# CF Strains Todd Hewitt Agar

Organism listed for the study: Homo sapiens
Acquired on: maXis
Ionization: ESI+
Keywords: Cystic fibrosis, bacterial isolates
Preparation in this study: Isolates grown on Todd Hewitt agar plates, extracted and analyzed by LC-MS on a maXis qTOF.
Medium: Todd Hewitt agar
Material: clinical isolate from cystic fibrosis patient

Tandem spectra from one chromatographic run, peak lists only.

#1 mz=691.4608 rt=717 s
| m/z | rel. int. |
|---|---|
| 125.130 | 18 |
| 190.906 | 24 |
| 216.921 | 22 |
| 225.107 | 26 |
| 226.953 | 19 |
| 282.308 | 28 |
| 440.953 | 22 |
| 689.450 | 35 |
| 689.516 | 20 |
| 691.466 | 100 |

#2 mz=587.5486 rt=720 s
| m/z | rel. int. |
|---|---|
| 158.982 | 11 |
| 175.044 | 10 |
| 216.920 | 11 |
| 252.879 | 13 |
| 260.953 | 12 |
| 281.843 | 12 |
| 423.766 | 12 |
| 474.315 | 16 |
| 584.765 | 10 |
| 587.548 | 100 |

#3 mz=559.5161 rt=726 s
| m/z | rel. int. |
|---|---|
| 158.961 | 22 |
| 181.954 | 13 |
| 183.952 | 13 |
| 216.922 | 13 |
| 226.950 | 16 |
| 306.359 | 12 |
| 515.316 | 42 |
| 557.433 | 15 |
| 557.474 | 15 |
| 559.514 | 100 |

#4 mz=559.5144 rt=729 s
| m/z | rel. int. |
|---|---|
| 90.978 | 12 |
| 158.962 | 25 |
| 162.058 | 9 |
| 216.920 | 16 |
| 226.887 | 10 |
| 226.948 | 15 |
| 256.992 | 10 |
| 286.992 | 11 |
| 515.315 | 13 |
| 559.517 | 100 |

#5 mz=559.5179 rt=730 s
| m/z | rel. int. |
|---|---|
| 124.894 | 14 |
| 158.968 | 21 |
| 169.006 | 13 |
| 176.069 | 18 |
| 184.891 | 15 |
| 204.906 | 13 |
| 226.956 | 24 |
| 296.010 | 13 |
| 537.432 | 15 |
| 559.517 | 100 |

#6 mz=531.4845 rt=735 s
| m/z | rel. int. |
|---|---|
| 107.977 | 13 |
| 120.991 | 14 |
| 135.001 | 27 |
| 160.034 | 15 |
| 175.031 | 14 |
| 176.066 | 15 |
| 528.519 | 20 |
| 529.339 | 14 |
| 529.788 | 14 |
| 531.490 | 100 |

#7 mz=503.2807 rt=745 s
| m/z | rel. int. |
|---|---|
| 51.965 | 15 |
| 161.021 | 18 |
| 162.051 | 21 |
| 176.063 | 20 |
| 184.894 | 17 |
| 226.959 | 16 |
| 252.876 | 14 |
| 400.232 | 15 |
| 438.976 | 14 |
| 503.284 | 100 |

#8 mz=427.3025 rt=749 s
| m/z | rel. int. |
|---|---|
| 90.977 | 18 |
| 158.965 | 34 |
| 162.060 | 14 |
| 163.000 | 17 |
| 184.884 | 15 |
| 193.043 | 14 |
| 242.849 | 16 |
| 311.299 | 16 |
| 359.137 | 14 |
| 427.300 | 100 |

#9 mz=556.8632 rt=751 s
| m/z | rel. int. |
|---|---|
| 87.042 | 31 |
| 126.044 | 31 |
| 175.013 | 29 |
| 200.956 | 34 |
| 216.925 | 96 |
| 218.969 | 32 |
| 226.953 | 100 |
| 227.952 | 38 |
| 352.898 | 48 |
| 553.842 | 42 |

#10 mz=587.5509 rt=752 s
| m/z | rel. int. |
|---|---|
| 158.968 | 19 |
| 162.051 | 16 |
| 175.039 | 13 |
| 216.923 | 18 |
| 226.956 | 27 |
| 313.884 | 16 |
| 320.956 | 14 |
| 380.991 | 12 |
| 583.891 | 16 |
| 587.548 | 100 |

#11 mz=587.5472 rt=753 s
| m/z | rel. int. |
|---|---|
| 80.947 | 14 |
| 90.975 | 14 |
| 176.067 | 22 |
| 216.928 | 27 |
| 270.980 | 16 |
| 313.999 | 15 |
| 336.930 | 15 |
| 381.984 | 14 |
| 382.855 | 15 |
| 587.549 | 100 |

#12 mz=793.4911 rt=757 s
| m/z | rel. int. |
|---|---|
| 158.962 | 24 |
| 226.949 | 21 |
| 258.163 | 17 |
| 296.195 | 15 |
| 343.909 | 14 |
| 352.898 | 22 |
| 394.996 | 14 |
| 420.891 | 24 |
| 514.812 | 16 |
| 793.483 | 100 |

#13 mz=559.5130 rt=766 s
| m/z | rel. int. |
|---|---|
| 105.000 | 22 |
| 111.118 | 20 |
| 223.151 | 19 |
| 226.951 | 17 |
| 337.006 | 19 |
| 361.333 | 22 |
| 379.195 | 18 |
| 501.992 | 19 |
| 513.350 | 17 |
| 559.516 | 100 |

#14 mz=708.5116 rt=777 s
| m/z | rel. int. |
|---|---|
| 117.091 | 18 |
| 226.957 | 16 |
| 495.271 | 34 |
| 496.086 | 13 |
| 551.325 | 45 |
| 552.322 | 21 |
| 607.391 | 100 |
| 608.395 | 26 |
| 663.447 | 59 |
| 664.457 | 28 |

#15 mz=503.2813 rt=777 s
| m/z | rel. int. |
|---|---|
| 90.976 | 14 |
| 134.999 | 16 |
| 162.051 | 27 |
| 184.887 | 17 |
| 341.234 | 17 |
| 394.723 | 14 |
| 400.975 | 15 |
| 457.281 | 32 |
| 501.391 | 15 |
| 503.282 | 100 |

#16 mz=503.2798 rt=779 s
| m/z | rel. int. |
|---|---|
| 65.098 | 13 |
| 158.967 | 14 |
| 175.028 | 17 |
| 184.891 | 15 |
| 195.192 | 15 |
| 399.224 | 15 |
| 457.272 | 40 |
| 459.280 | 14 |
| 501.347 | 20 |
| 503.279 | 100 |

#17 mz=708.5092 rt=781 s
| m/z | rel. int. |
|---|---|
| 495.264 | 48 |
| 496.268 | 21 |
| 551.327 | 90 |
| 552.329 | 25 |
| 607.389 | 100 |
| 608.391 | 33 |
| 609.391 | 17 |
| 663.449 | 70 |
| 664.458 | 69 |
| 665.456 | 15 |

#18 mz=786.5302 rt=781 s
| m/z | rel. int. |
|---|---|
| 98.964 | 7 |
| 112.000 | 7 |
| 124.086 | 100 |
| 125.085 | 23 |
| 495.266 | 13 |
| 559.374 | 7 |
| 607.390 | 10 |
| 663.453 | 8 |
| 664.458 | 8 |
| 685.439 | 7 |

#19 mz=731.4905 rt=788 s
| m/z | rel. int. |
|---|---|
| 108.964 | 6 |
| 163.142 | 6 |
| 177.123 | 5 |
| 226.953 | 12 |
| 591.536 | 8 |
| 676.099 | 6 |
| 685.442 | 10 |
| 686.438 | 100 |
| 687.442 | 58 |
| 688.440 | 20 |

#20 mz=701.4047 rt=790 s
| m/z | rel. int. |
|---|---|
| 162.997 | 18 |
| 195.001 | 23 |
| 200.122 | 18 |
| 226.951 | 100 |
| 362.925 | 25 |
| 370.979 | 20 |
| 487.362 | 17 |
| 563.496 | 34 |
| 698.445 | 28 |
| 701.397 | 35 |

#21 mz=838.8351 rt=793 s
| m/z | rel. int. |
|---|---|
| 158.965 | 23 |
| 226.951 | 100 |
| 227.951 | 16 |
| 228.973 | 19 |
| 362.927 | 35 |
| 430.914 | 43 |
| 498.902 | 27 |
| 566.884 | 25 |
| 767.466 | 16 |
| 776.506 | 16 |

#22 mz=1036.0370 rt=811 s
| m/z | rel. int. |
|---|---|
| 115.036 | 16 |
| 115.093 | 15 |
| 260.956 | 16 |
| 388.958 | 17 |
| 796.868 | 17 |
| 802.777 | 22 |
| 845.847 | 23 |
| 943.989 | 100 |
| 944.987 | 26 |
| 946.988 | 19 |

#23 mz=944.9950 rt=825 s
| m/z | rel. int. |
|---|---|
| 569.862 | 42 |
| 572.147 | 37 |
| 686.555 | 29 |
| 710.359 | 34 |
| 736.687 | 30 |
| 752.183 | 37 |
| 759.151 | 36 |
| 767.339 | 29 |
| 819.030 | 34 |
| 944.988 | 100 |

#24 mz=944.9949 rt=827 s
| m/z | rel. int. |
|---|---|
| 341.190 | 36 |
| 673.311 | 44 |
| 679.749 | 35 |
| 726.134 | 34 |
| 762.995 | 35 |
| 768.667 | 36 |
| 769.449 | 39 |
| 824.187 | 36 |
| 933.470 | 56 |
| 945.003 | 100 |

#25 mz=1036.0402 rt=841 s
| m/z | rel. int. |
|---|---|
| 115.037 | 29 |
| 233.122 | 13 |
| 350.719 | 17 |
| 463.384 | 12 |
| 747.943 | 12 |
| 876.769 | 13 |
| 892.704 | 12 |
| 943.992 | 100 |
| 944.999 | 14 |
| 945.055 | 12 |
